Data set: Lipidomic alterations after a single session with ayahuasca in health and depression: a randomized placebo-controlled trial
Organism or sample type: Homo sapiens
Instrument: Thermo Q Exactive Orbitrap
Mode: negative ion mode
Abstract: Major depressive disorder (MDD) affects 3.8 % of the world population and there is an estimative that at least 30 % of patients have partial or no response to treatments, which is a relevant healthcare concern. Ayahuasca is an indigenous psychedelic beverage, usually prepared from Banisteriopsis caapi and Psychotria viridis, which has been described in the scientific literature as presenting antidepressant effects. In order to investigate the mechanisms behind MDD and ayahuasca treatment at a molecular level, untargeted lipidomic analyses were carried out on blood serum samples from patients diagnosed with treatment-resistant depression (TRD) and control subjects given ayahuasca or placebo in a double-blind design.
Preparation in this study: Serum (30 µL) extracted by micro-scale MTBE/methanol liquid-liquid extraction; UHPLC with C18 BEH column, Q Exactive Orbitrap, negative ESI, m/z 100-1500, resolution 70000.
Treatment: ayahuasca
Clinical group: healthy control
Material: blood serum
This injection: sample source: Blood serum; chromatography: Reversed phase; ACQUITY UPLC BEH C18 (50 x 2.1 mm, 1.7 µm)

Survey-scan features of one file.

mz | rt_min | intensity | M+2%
283.9707 | 0.20 | 7.5e4 | -
208.9260 | 0.21 | 1.9e5 | -
171.8315 | 0.21 | 1.7e5 | -
252.9242 | 0.21 | 1.3e5 | -
225.7959 | 0.21 | 1.1e5 | -
427.8794 | 0.21 | 1.0e5 | -
199.0527 | 0.21 | 1.0e5 | -
313.2383 | 0.21 | 1.0e5 | -
147.9465 | 0.21 | 9.0e4 | -
334.8635 | 0.23 | 1.3e5 | -
154.9187 | 0.23 | 8.9e4 | -
343.1760 | 0.23 | 7.9e4 | -
285.0650 | 0.23 | 7.5e4 | -
115.0037 | 0.23 | 7.4e4 | -
125.9001 | 0.24 | 2.4e5 | -
167.0713 | 0.24 | 8.2e4 | -
329.1604 | 0.25 | 8.4e4 | -
271.8980 | 0.26 | 1.5e5 | -
255.1238 | 0.26 | 1.0e5 | -
311.2953 | 0.26 | 8.6e4 | -
169.8339 | 0.27 | 3.5e5 | -
208.9450 | 0.27 | 1.9e5 | -
221.8004 | 0.27 | 1.3e5 | -
413.8240 | 0.27 | 1.0e5 | -
229.0716 | 0.27 | 8.1e4 | -
431.2283 | 0.30 | 7.8e4 | -
312.7311 | 0.31 | 9.4e4 | -
116.9345 | 0.31 | 9.2e4 | -
414.8708 | 0.33 | 4.2e5 | -
426.8526 | 0.33 | 3.7e5 | -
445.8627 | 0.33 | 2.6e5 | -
450.8430 | 0.33 | 1.4e5 | -
350.8724 | 0.33 | 1.3e5 | -
272.8953 | 0.33 | 9.2e4 | -
127.8973 | 0.35 | 1.3e5 | -
432.9881 | 0.35 | 1.1e5 | -
213.1132 | 0.35 | 8.0e4 | -
502.8335 | 0.36 | 1.8e5 | -
573.8048 | 0.36 | 8.6e4 | -
574.8035 | 0.36 | 7.3e4 | -
406.9361 | 0.37 | 3.3e5 | -
522.8406 | 0.37 | 2.7e5 | -
449.8455 | 0.37 | 1.8e5 | -
218.9633 | 0.37 | 1.1e5 | -
430.9909 | 0.38 | 2.3e5 | -
550.8596 | 0.38 | 1.0e5 | -
111.0200 | 0.38 | 7.6e4 | -
175.9542 | 0.38 | 7.6e4 | -
630.7436 | 0.39 | 1.4e5 | -
172.9651 | 0.39 | 9.7e4 | -
504.8307 | 0.39 | 9.1e4 | -
276.9685 | 0.39 | 8.2e4 | -
490.8512 | 0.41 | 2.8e5 | -
492.8483 | 0.41 | 1.7e5 | -
568.8279 | 0.41 | 1.0e5 | -
331.9555 | 0.41 | 8.3e4 | -
237.9575 | 0.41 | 7.5e4 | -
436.9289 | 0.41 | 7.4e4 | -
237.9503 | 0.42 | 2.2e5 | -
494.8281 | 0.42 | 1.4e5 | -
490.8012 | 0.42 | 1.4e5 | -
470.8280 | 0.42 | 1.0e5 | -
394.9032 | 0.42 | 8.7e4 | -
766.6901 | 0.42 | 8.2e4 | -
431.9915 | 0.42 | 7.4e4 | -
598.8210 | 0.43 | 1.3e5 | -
310.9566 | 0.43 | 9.4e4 | -
112.0016 | 0.43 | 8.1e4 | -
484.9133 | 0.43 | 7.5e4 | -
236.9531 | 0.44 | 3.4e5 | -
413.8735 | 0.44 | 2.2e5 | -
349.8751 | 0.44 | 1.8e5 | -
172.9500 | 0.44 | 1.0e5 | -
388.8793 | 0.44 | 9.2e4 | -
178.0954 | 0.44 | 8.4e4 | -
564.9943 | 0.44 | 7.2e4 | -
378.9406 | 0.46 | 9.1e4 | -
271.2281 | 0.46 | 8.9e4 | -
125.9001 | 0.47 | 1.8e5 | -
360.9485 | 0.47 | 1.2e5 | -
610.7894 | 0.47 | 1.1e5 | -
414.8215 | 0.47 | 7.9e4 | -
393.9041 | 0.48 | 3.9e5 | -
376.9439 | 0.48 | 1.6e5 | -
408.9331 | 0.48 | 1.4e5 | -
548.8623 | 0.48 | 8.9e4 | -
296.9198 | 0.48 | 8.5e4 | -
113.0608 | 0.48 | 8.3e4 | -
689.7127 | 0.48 | 8.2e4 | -
154.0146 | 0.48 | 8.1e4 | -
550.7689 | 0.49 | 3.1e5 | -
628.7464 | 0.49 | 3.1e5 | -
394.8632 | 0.49 | 1.0e5 | -
172.9653 | 0.49 | 1.0e5 | -
529.8521 | 0.50 | 1.1e5 | -
371.1709 | 0.50 | 7.7e4 | -
451.8750 | 0.52 | 2.6e5 | 25
433.9550 | 0.52 | 1.5e5 | -
552.7665 | 0.52 | 1.3e5 | -
230.9346 | 0.52 | 1.2e5 | -
350.8499 | 0.52 | 8.6e4 | -
375.8939 | 0.53 | 2.4e5 | -
572.8052 | 0.53 | 2.1e5 | -
125.9000 | 0.53 | 1.8e5 | -
512.8383 | 0.53 | 1.6e5 | -
431.2284 | 0.53 | 8.1e4 | -
625.8399 | 0.54 | 8.5e4 | -
175.9542 | 0.54 | 7.2e4 | -
547.8629 | 0.55 | 2.4e5 | -
188.8975 | 0.55 | 2.3e5 | -
283.1916 | 0.55 | 9.3e4 | -
190.8946 | 0.56 | 1.6e5 | -
405.2858 | 0.56 | 8.3e4 | -
530.0492 | 0.56 | 7.8e4 | -
125.9000 | 0.58 | 1.6e5 | -
357.9746 | 0.58 | 8.4e4 | -
298.9659 | 0.59 | 7.7e4 | -
307.9931 | 0.60 | 3.8e5 | -
141.0111 | 0.60 | 1.5e5 | -
489.2476 | 0.60 | 1.1e5 | -
332.8839 | 0.60 | 1.1e5 | -
278.0006 | 0.61 | 4.6e5 | -
385.9705 | 0.61 | 2.0e5 | -
356.9767 | 0.61 | 1.2e5 | -
546.2591 | 0.63 | 1.8e5 | -
458.0101 | 0.63 | 1.7e5 | -
376.8916 | 0.63 | 9.0e4 | -
215.1652 | 0.63 | 7.4e4 | -
467.2863 | 0.64 | 8.0e4 | -
130.9921 | 0.65 | 2.1e5 | -
452.0723 | 0.65 | 9.5e4 | -
125.9000 | 0.66 | 1.5e5 | -
172.9661 | 0.66 | 1.1e5 | -
617.7365 | 0.66 | 7.2e4 | -
302.0102 | 0.68 | 1.3e5 | -
314.8734 | 0.68 | 8.1e4 | -
141.0111 | 0.69 | 2.0e5 | -
240.9453 | 0.69 | 7.2e4 | -
209.9690 | 0.70 | 3.4e5 | -
414.8869 | 0.70 | 2.1e5 | -
474.8539 | 0.70 | 1.7e5 | -
336.9640 | 0.70 | 1.6e5 | -
654.8082 | 0.70 | 1.1e5 | -
534.8205 | 0.70 | 9.8e4 | -
256.9579 | 0.70 | 8.1e4 | -
418.9128 | 0.70 | 7.9e4 | -
396.8761 | 0.70 | 7.4e4 | -
297.0080 | 0.70 | 7.2e4 | -
121.9441 | 0.71 | 3.1e5 | -
192.9468 | 0.74 | 1.7e5 | -
290.8833 | 0.74 | 9.5e4 | -
345.1553 | 0.74 | 8.8e4 | -
169.0064 | 0.74 | 7.6e4 | -
169.8339 | 0.75 | 3.6e5 | -
140.9864 | 0.75 | 3.4e5 | -
455.1381 | 0.75 | 3.3e5 | -
167.8367 | 0.75 | 3.2e5 | -
256.9194 | 0.75 | 2.8e5 | -
252.8839 | 0.75 | 2.3e5 | -
181.0004 | 0.75 | 2.1e5 | -
171.8315 | 0.75 | 2.1e5 | -
544.7355 | 0.75 | 1.6e5 | -
402.8044 | 0.75 | 1.5e5 | -
125.9000 | 0.75 | 1.5e5 | -
313.1296 | 0.75 | 1.3e5 | -
378.7874 | 0.75 | 1.3e5 | -
258.9162 | 0.75 | 1.2e5 | -
333.0287 | 0.75 | 9.8e4 | -
332.8591 | 0.75 | 9.4e4 | -
341.1605 | 0.75 | 8.5e4 | -
307.0823 | 0.76 | 4.0e5 | -
236.8562 | 0.76 | 3.3e5 | -
136.8632 | 0.76 | 2.9e5 | -
318.8317 | 0.76 | 2.8e5 | -
178.8976 | 0.76 | 2.6e5 | -
136.8917 | 0.76 | 2.6e5 | -
188.9862 | 0.76 | 2.6e5 | -
294.8148 | 0.76 | 2.5e5 | -
254.8823 | 0.76 | 2.4e5 | -
126.9050 | 0.76 | 2.2e5 | -
132.9543 | 0.76 | 2.1e5 | -
376.7905 | 0.76 | 1.9e5 | -
358.8406 | 0.76 | 1.9e5 | -
274.8683 | 0.76 | 1.9e5 | -
437.1452 | 0.76 | 1.8e5 | -
212.8773 | 0.76 | 1.8e5 | -
243.0872 | 0.76 | 1.7e5 | -
336.8588 | 0.76 | 1.6e5 | -
257.1030 | 0.76 | 1.6e5 | -
380.8225 | 0.76 | 1.5e5 | -
202.9970 | 0.76 | 1.5e5 | -
133.9917 | 0.76 | 1.4e5 | -
248.9996 | 0.76 | 1.4e5 | -
296.8498 | 0.76 | 1.4e5 | -
144.9621 | 0.76 | 1.3e5 | -
320.8286 | 0.76 | 1.3e5 | -
350.7765 | 0.76 | 1.2e5 | -
434.7489 | 0.76 | 1.2e5 | -
390.9494 | 0.76 | 1.1e5 | -
410.7319 | 0.76 | 1.1e5 | -
